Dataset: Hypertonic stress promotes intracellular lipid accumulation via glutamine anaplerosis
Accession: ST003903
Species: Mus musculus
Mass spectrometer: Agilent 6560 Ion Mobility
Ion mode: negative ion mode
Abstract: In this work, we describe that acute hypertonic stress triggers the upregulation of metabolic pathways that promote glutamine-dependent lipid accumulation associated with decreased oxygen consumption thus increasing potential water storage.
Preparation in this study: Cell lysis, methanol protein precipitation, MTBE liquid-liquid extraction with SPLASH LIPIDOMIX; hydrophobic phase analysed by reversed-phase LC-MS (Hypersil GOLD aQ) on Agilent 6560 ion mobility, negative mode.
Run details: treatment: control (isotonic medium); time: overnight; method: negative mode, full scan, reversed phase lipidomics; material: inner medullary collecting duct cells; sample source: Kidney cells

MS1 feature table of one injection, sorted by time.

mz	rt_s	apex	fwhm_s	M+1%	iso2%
323.0112	93	9.4e3	31	-	-
239.1283	93	9.1e3	10	-	-
279.1962	107	8.4e3	14	-	-
478.3019	108	8.5e3	18	32	-
174.9556	113	1.4e4	39	-	-
130.9658	114	1.6e4	40	-	-
180.9740	125	9.6e3	45	-	-
146.9656	155	1.4e4	143	-	-
180.9895	168	7.7e3	79	-	-
204.9904	174	1.0e4	69	-	-
230.9877	176	8.4e3	66	-	-
387.0202	178	8.2e3	10	-	-
279.1965	179	8.9e3	37	-	-
308.9998	182	1.3e4	148	-	-
478.3020	182	1.1e4	26	-	-
281.0016	182	9.2e3	20	-	-
333.0111	182	8.9e3	11	-	-
245.0011	182	7.8e3	8	-	-
305.0065	183	8.0e3	7	-	-
327.0003	185	8.7e3	54	-	-
367.0103	187	7.6e3	18	-	-
242.9898	189	1.1e4	59	-	-
289.0066	189	1.0e4	60	-	-
345.0085	189	8.4e3	18	-	-
295.0006	189	8.3e3	44	-	-
241.0077	189	8.0e3	28	-	-
247.0001	190	9.4e3	59	-	-
342.9991	190	7.9e3	5	-	-
317.0021	191	9.3e3	54	-	-
385.0113	191	8.7e3	21	-	-
313.0047	191	8.5e3	57	-	-
283.0004	191	8.2e3	21	-	-
254.9877	192	9.6e3	60	-	-
355.0150	193	1.1e4	30	-	-
324.9989	193	1.1e4	42	-	-
365.0137	193	8.7e3	25	-	-
264.9910	194	9.5e3	6	-	-
511.0256	194	9.2e3	17	-	-
272.9963	194	7.8e3	9	-	-
369.0038	195	1.3e4	55	-	-
359.0013	195	1.2e4	50	-	-
431.0151	195	9.2e3	23	-	-
307.0021	196	1.3e4	56	-	-
336.9979	196	1.0e4	9	-	-
403.0112	196	1.0e4	49	-	-
321.0063	196	1.0e4	48	-	-
273.0148	196	7.8e3	9	-	-
280.9973	197	1.2e4	44	-	-
269.0010	197	9.8e3	64	-	-
455.0140	198	1.4e4	48	-	-
449.0139	198	1.1e4	48	-	-
229.1442	198	9.8e3	23	-	-
347.0070	198	8.8e3	34	-	-
465.0169	199	1.3e4	50	-	-
399.0094	199	1.1e4	53	-	-
264.9924	199	1.0e4	31	-	-
304.9965	199	9.8e3	31	-	-
343.0036	199	8.8e3	34	-	-
339.0059	200	1.3e4	53	-	-
401.0082	200	1.3e4	52	-	-
319.0014	200	1.2e4	55	-	-
383.0106	200	1.2e4	54	-	-
274.9969	200	9.5e3	58	-	-
457.0149	200	8.9e3	22	-	-
345.0061	200	8.6e3	11	-	-
357.0018	201	1.3e4	48	-	-
363.0061	201	1.0e4	51	-	-
453.0130	201	1.0e4	48	-	-
292.9954	201	8.0e3	18	-	-
469.0184	202	1.4e4	49	22	67
547.0226	202	1.2e4	45	28	-
519.0213	202	1.1e4	45	-	-
301.0033	202	1.0e4	53	-	-
509.0226	202	9.6e3	27	-	-
266.9878	202	8.9e3	46	-	-
262.9938	202	8.4e3	15	-	-
477.0169	203	1.1e4	37	-	-
389.0068	203	1.1e4	46	-	-
425.0123	204	8.3e3	52	-	-
623.0345	204	8.1e3	18	-	-
255.0059	204	7.8e3	34	-	-
413.0103	205	1.1e4	45	-	-
371.0082	205	1.1e4	53	-	-
479.0190	205	1.0e4	51	-	-
513.0198	205	1.0e4	46	-	-
411.0101	205	9.4e3	40	-	-
459.0129	205	9.1e3	7	-	-
409.0075	205	8.8e3	48	-	-
263.0004	205	8.2e3	7	-	-
451.0074	206	1.2e4	15	-	-
537.0196	206	1.2e4	37	-	-
633.0293	206	1.1e4	38	-	-
377.0063	206	1.1e4	49	-	-
441.0083	206	1.1e4	47	-	-
415.0131	206	1.1e4	57	-	-
463.0148	206	1.1e4	50	-	-
375.0016	206	1.0e4	44	-	-
367.0068	206	9.9e3	33	-	-
407.0070	206	9.9e3	47	-	-
365.0095	206	9.8e3	20	-	-
335.0042	206	9.6e3	44	-	-
669.0357	206	7.7e3	22	-	-
473.0122	207	1.2e4	42	-	-
243.1601	207	1.2e4	13	-	-
497.0202	207	1.1e4	47	-	-
611.0287	207	1.1e4	39	-	-
284.9993	207	1.0e4	58	-	-
593.0284	207	9.9e3	44	32	-
491.0161	207	9.2e3	45	-	-
617.0284	207	8.6e3	40	-	-
703.0400	207	8.5e3	25	-	-
603.0283	207	8.2e3	43	-	-
391.0042	208	1.3e4	52	-	-
483.0150	208	1.3e4	44	-	-
355.0103	208	1.3e4	32	-	-
565.0245	208	1.2e4	41	-	-
651.0306	208	1.1e4	37	-	-
501.0189	208	1.1e4	49	-	-
397.0090	208	1.1e4	36	-	-
419.0109	208	1.1e4	37	-	-
525.0226	208	1.1e4	46	-	-
417.0105	208	1.0e4	51	-	-
543.0244	208	1.0e4	45	-	-
523.0178	208	1.0e4	44	-	-
331.0029	208	1.0e4	50	-	-
719.0387	208	1.0e4	40	-	-
425.0072	208	9.9e3	14	-	-
545.0233	208	9.9e3	25	-	-
347.0034	208	8.8e3	26	-	-
315.0004	208	7.8e3	4	-	-
433.0126	209	1.3e4	53	-	-
587.0231	209	1.1e4	35	-	-
531.0201	209	1.1e4	44	-	-
561.0262	209	1.1e4	46	-	-
503.0163	209	1.1e4	44	-	-
385.0084	209	1.0e4	38	-	-
623.0280	209	1.0e4	32	-	-
553.0212	209	1.0e4	44	-	-
609.0289	209	1.0e4	44	-	-
439.0108	209	1.0e4	47	-	-
445.0142	209	9.6e3	51	-	-
393.0085	209	9.3e3	47	-	-
345.0053	209	8.4e3	26	-	-
601.0265	210	1.1e4	40	-	-
517.0183	210	1.1e4	43	-	-
583.0256	210	1.1e4	39	-	-
619.0273	210	1.1e4	35	-	-
467.0137	210	1.1e4	43	-	-
567.0215	210	1.1e4	35	32	101
555.0198	210	1.1e4	36	-	-
495.0176	210	1.1e4	44	-	-
535.0196	210	1.0e4	39	-	-
697.0358	210	1.0e4	37	-	-
615.0286	210	1.0e4	42	-	-
557.0241	210	9.9e3	44	-	-
387.0137	210	9.9e3	48	-	-
429.0142	210	9.7e3	48	-	-
725.0374	210	9.5e3	37	-	-
539.0221	210	9.1e3	43	-	-
799.0468	210	7.9e3	47	-	-
421.0104	211	1.2e4	45	-	-
629.0288	211	1.2e4	42	-	-
492.3176	211	1.2e4	12	-	-
529.0230	211	1.1e4	46	-	-
435.0119	211	1.1e4	49	-	-
595.0253	211	1.1e4	42	-	-
395.0073	211	1.0e4	33	-	-
541.0227	211	9.9e3	46	-	-
509.0175	211	9.5e3	32	-	-
667.0333	211	9.5e3	39	-	-
649.0303	211	9.0e3	39	-	-
705.0368	211	8.9e3	43	-	-
349.0063	211	8.6e3	57	-	-
759.0396	211	8.5e3	43	-	-
735.0416	211	8.3e3	38	40	-
505.0152	212	1.2e4	43	-	-
471.0131	212	1.2e4	30	-	-
551.0233	212	1.2e4	38	-	-
661.0324	212	1.1e4	36	-	-
286.9986	212	1.1e4	57	-	-
647.0304	212	1.1e4	36	-	-
511.0195	212	1.1e4	31	-	-
691.0359	212	1.1e4	40	35	100
481.0157	212	1.0e4	49	-	-
381.0075	212	1.0e4	48	-	-
427.0137	212	1.0e4	49	-	-
709.0356	212	1.0e4	36	-	-
775.0426	212	1.0e4	36	37	-
679.0333	212	9.8e3	38	-	-
655.0326	212	9.7e3	42	-	-
321.0027	212	9.6e3	8	-	-
663.0307	212	9.6e3	38	-	-
711.0363	212	9.5e3	40	39	-
631.0268	212	9.5e3	34	-	-
571.0227	212	9.5e3	31	-	-
621.0302	212	9.4e3	40	-	-
485.0117	212	9.2e3	21	-	-
329.0045	212	9.1e3	54	-	-
298.9984	212	8.6e3	17	-	-
765.0429	212	8.2e3	43	-	-
797.0459	212	8.0e3	63	-	-
805.0448	212	7.8e3	40	-	-
597.0259	213	1.2e4	36	-	-
451.0120	213	1.2e4	16	-	-
527.0209	213	1.1e4	43	-	-
545.0157	213	1.0e4	4	-	-
585.0246	213	1.0e4	33	-	-
533.0204	213	1.0e4	44	-	-
625.0321	213	1.0e4	44	-	-
665.0332	213	9.7e3	40	-	-
683.0335	213	9.6e3	37	-	-
689.0367	213	9.4e3	41	-	-
296.9999	213	9.4e3	46	-	-
639.0321	213	9.3e3	47	-	-
729.0378	213	9.1e3	40	-	-
605.0281	213	9.0e3	46	-	-
727.0370	213	8.6e3	37	-	-
781.0439	213	8.5e3	38	-	-
262.9944	213	8.2e3	6	-	-
807.0453	213	7.9e3	47	-	-
515.0183	214	1.2e4	45	-	-
379.0073	214	1.1e4	42	-	-
431.0102	214	1.0e4	32	-	-
715.0370	214	1.0e4	34	-	-
591.0271	214	9.7e3	42	-	-
743.0387	214	9.6e3	37	-	-
305.0044	214	8.7e3	11	-	-
461.0160	214	8.7e3	49	-	-
785.0465	214	8.7e3	42	-	-
749.0421	214	8.2e3	44	-	-
771.0427	214	8.0e3	43	-	-
821.0470	214	7.8e3	42	-	-
837.0480	214	7.7e3	44	-	-
643.0317	215	1.2e4	37	-	-
475.0176	215	9.3e3	48	-	-
549.0219	216	9.9e3	43	-	-
695.0337	216	9.5e3	42	-	-
707.0371	216	9.5e3	40	-	-
507.0183	216	9.3e3	41	-	-
573.0241	216	9.1e3	46	-	-
575.0266	216	9.1e3	47	-	-
717.0385	216	8.5e3	41	-	-
653.0330	216	8.4e3	44	-	-
257.1756	217	1.3e4	11	-	-
361.0077	217	1.0e4	46	-	-
276.9951	217	9.8e3	91	-	-
521.0189	217	8.9e3	44	-	-
761.0408	217	8.4e3	41	-	-
783.0429	217	8.0e3	45	-	-
309.1737	218	1.1e4	10	-	-
485.0168	218	1.0e4	37	-	-
499.0176	218	1.0e4	45	-	-
459.0149	218	9.6e3	47	-	-
701.0358	218	8.9e3	41	-	-
751.0413	218	8.9e3	40	-	-
681.0334	218	8.6e3	42	-	-
731.0403	218	8.5e3	39	-	-
337.0055	219	8.9e3	6	-	-
769.0431	219	8.9e3	44	-	-
303.0003	219	8.6e3	49	-	-
273.0075	219	8.5e3	29	-	-
699.0354	219	8.5e3	39	-	-
613.0268	220	1.0e4	40	-	-
375.0054	220	8.7e3	7	-	-
803.0456	220	7.9e3	39	-	-
295.2273	221	1.5e4	14	-	-
489.0143	221	1.1e4	38	-	-
593.2735	221	1.0e4	15	-	-
443.0130	221	9.4e3	42	-	-
671.0345	221	9.1e3	47	-	-
522.3282	222	1.8e4	12	-	-
623.0319	222	9.1e3	14	-	-
687.0361	222	8.6e3	41	-	-
194.0822	226	1.0e4	6	-	-
586.3155	227	1.1e4	12	-	-
353.2000	227	8.4e3	10	-	-
271.1912	228	1.6e4	10	-	-
959.5968	233	1.2e4	10	52	-
245.1027	233	9.3e3	19	-	-
231.0872	233	9.3e3	19	-	-
929.6484	233	9.0e3	20	-	-
882.5606	234	1.2e4	10	57	-
226.9964	236	1.2e4	145	-	-
241.0083	236	1.1e4	114	-	-
620.3999	236	9.7e3	13	-	-
145.0505	237	2.1e4	16	-	-
144.9917	237	1.9e4	23	-	-
556.3290	237	1.1e4	14	-	-
1382.9978	237	1.0e4	12	89	52
355.0172	237	9.3e3	22	-	-
273.0146	237	9.2e3	40	-	-
782.5719	237	8.6e3	16	49	-
575.3241	238	2.0e4	18	27	-
481.2574	238	1.8e4	15	29	-
159.0660	238	1.0e4	19	-	-
187.0608	238	8.4e3	15	-	-
173.0452	239	1.9e4	16	-	-
161.0454	239	1.8e4	14	-	-
174.9559	239	1.3e4	22	-	-
162.9828	239	1.1e4	39	-	-
606.3852	239	1.1e4	14	46	-
618.3855	239	8.5e3	13	51	-
648.3967	239	7.6e3	14	48	-
452.2772	241	1.6e4	12	31	-
285.2067	242	1.5e4	14	-	-
562.3154	243	1.2e4	12	39	-
265.1476	244	1.3e4	10	-	-
528.2746	244	1.3e4	17	-	-
911.5964	244	1.1e4	18	52	-
985.6119	245	1.5e4	18	62	-
297.1534	245	1.1e4	12	-	-
424.2464	245	8.8e3	9	-	-
590.3893	245	7.7e3	21	-	-
321.2427	246	1.2e4	17	-	-
786.5189	247	2.2e4	13	44	-
297.2433	248	1.6e4	24	-	-
295.2275	249	1.6e4	15	25	-
578.3542	249	1.2e4	11	43	-
552.3087	250	8.3e3	12	49	-
299.2583	254	8.9e3	20	-	-
389.2556	255	1.1e4	11	-	-
135.0310	256	2.0e4	21	-	-
993.5939	257	8.0e3	12	56	-
616.3285	258	9.7e3	13	-	-
528.3050	260	2.0e4	27	39	-
299.2223	260	1.0e4	15	-	-
347.2593	263	1.1e4	12	-	-
961.6120	264	1.6e4	21	64	-
1001.5625	265	1.9e4	9	56	20
568.2653	265	1.7e4	13	37	-
301.0040	265	8.1e3	31	-	-
504.3093	266	1.1e4	24	-	-
409.2372	268	1.4e4	10	-	-
466.2938	268	1.0e4	10	-	-
571.2889	272	1.9e4	11	32	-
524.3345	275	2.4e4	14	35	-
488.3220	276	1.7e4	10	-	-
488.2783	276	1.4e4	10	39	-
359.0024	276	8.4e3	34	-	-
534.3276	277	1.1e4	11	-	-
242.9881	277	8.0e3	30	-	-
254.9936	277	7.9e3	10	-	-
559.3740	278	1.0e4	10	-	-
313.2383	278	8.8e3	38	-	-
146.9658	279	8.4e3	23	-	-
276.9964	283	8.8e3	41	-	-
506.2902	284	1.1e4	8	-	-
650.4035	284	1.1e4	10	36	-
464.2784	285	1.1e4	13	-	-
286.9979	285	8.3e3	13	-	-
379.0076	285	7.8e3	22	-	-
483.0142	285	7.6e3	34	-	-
417.2107	287	1.8e4	19	25	-
295.0031	288	8.2e3	18	-	-
367.0083	289	7.8e3	105	-	-
299.0019	290	7.7e3	30	-	-
391.0061	292	9.4e3	73	-	-
488.3589	294	7.7e3	13	-	-
286.9937	295	8.5e3	9	-	-
512.3364	296	1.3e4	10	-	-
557.3218	298	1.4e4	11	40	-
997.6248	298	8.9e3	11	58	-
608.3189	300	1.7e4	11	40	-
530.3179	301	1.3e4	12	37	-
339.2903	304	1.1e4	14	-	-
947.6091	304	1.0e4	7	54	-
623.3205	307	2.3e4	22	37	-
594.3414	308	1.4e4	14	42	-
512.3627	309	1.9e4	10	-	-
973.6256	309	1.5e4	13	57	-
590.3762	309	1.3e4	9	-	-
1030.6842	309	1.2e4	9	72	-
1100.7745	309	1.1e4	8	-	-
641.3774	310	1.9e4	12	35	-
535.3048	310	1.1e4	19	38	-
571.3773	310	9.6e3	10	-	-
1623.1253	311	9.3e3	8	82	40
417.2421	312	7.7e3	13	-	-
423.3840	313	1.8e4	16	34	-
634.3348	313	1.2e4	13	37	-
583.3348	313	9.0e3	13	-	-
1056.7001	313	7.9e3	9	63	-
321.2112	314	8.2e3	9	-	-
1013.7280	316	1.7e4	9	52	-
664.4188	316	1.6e4	10	41	-
999.6409	317	1.8e4	15	55	24
971.6812	318	1.1e4	7	49	-
553.3255	319	1.1e4	11	-	-
957.5959	320	2.1e4	7	50	-
546.2815	320	1.5e4	10	35	-
271.2275	320	1.2e4	11	-	-
336.9994	321	7.8e3	13	-	-
369.3005	322	1.0e4	12	-	-
487.3101	323	1.2e4	7	-	-
254.9873	323	8.8e3	21	-	-
301.0057	323	8.5e3	55	-	-
298.9993	323	8.0e3	16	-	-
363.0079	324	9.3e3	46	-	-
281.0000	324	9.3e3	82	-	-
276.9965	324	8.6e3	45	-	-
